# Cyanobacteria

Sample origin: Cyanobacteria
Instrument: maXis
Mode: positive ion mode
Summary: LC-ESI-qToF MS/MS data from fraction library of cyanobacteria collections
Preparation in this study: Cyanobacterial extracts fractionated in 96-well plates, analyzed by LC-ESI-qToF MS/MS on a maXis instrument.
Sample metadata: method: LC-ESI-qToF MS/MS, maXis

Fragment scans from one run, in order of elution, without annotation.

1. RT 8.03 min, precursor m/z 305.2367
strong (>30%): 121.102 135.118 149.133 161.133 163.153 167.109 193.125 221.154 269.224 287.239

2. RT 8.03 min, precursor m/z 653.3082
strong (>30%): 349.211 465.228 466.237 565.279 566.289 580.297 581.310 607.330 609.350 651.245

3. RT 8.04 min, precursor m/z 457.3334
strong (>30%): 123.084 128.950 129.090 289.098 325.205 402.386 413.274 439.345 455.269 455.320

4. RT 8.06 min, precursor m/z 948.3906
strong (>30%): 301.179 361.171 430.914 514.251 676.220 718.489 848.367 886.432 930.407 931.415

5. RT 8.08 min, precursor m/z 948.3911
strong (>30%): 165.088 226.948 259.924 325.054 387.723 657.763 816.321 847.359 848.338 930.427

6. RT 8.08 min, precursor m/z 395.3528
strong (>30%): 105.073 143.082 157.106 159.114 170.967 241.193 255.215 259.122 393.213
medium (5-30%): 221.226

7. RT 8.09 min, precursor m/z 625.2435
strong (>30%): 451.211 452.223 465.217 503.244 521.251 522.264 566.252 581.273 623.246 623.373

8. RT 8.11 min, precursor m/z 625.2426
strong (>30%): 451.211 465.231 476.259 493.254 521.250 538.249 565.240 566.249 623.382
medium (5-30%): 523.235

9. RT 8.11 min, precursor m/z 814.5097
strong (>30%): 221.141 268.096 348.289 369.348 423.170 540.304 541.332 577.324 674.317 726.550

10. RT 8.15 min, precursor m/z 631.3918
strong (>30%): 194.067 214.121 243.129 304.140 392.239 403.240 468.366 617.314 628.355 628.427

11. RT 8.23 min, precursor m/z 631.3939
strong (>30%): 203.053 613.404 614.399
medium (5-30%): 191.062 204.060 301.146 411.360 430.914 507.384 617.420

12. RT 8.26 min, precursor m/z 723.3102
strong (>30%): 187.114 197.131 254.255 299.160 319.247 323.238 341.162 395.312 399.215 423.202
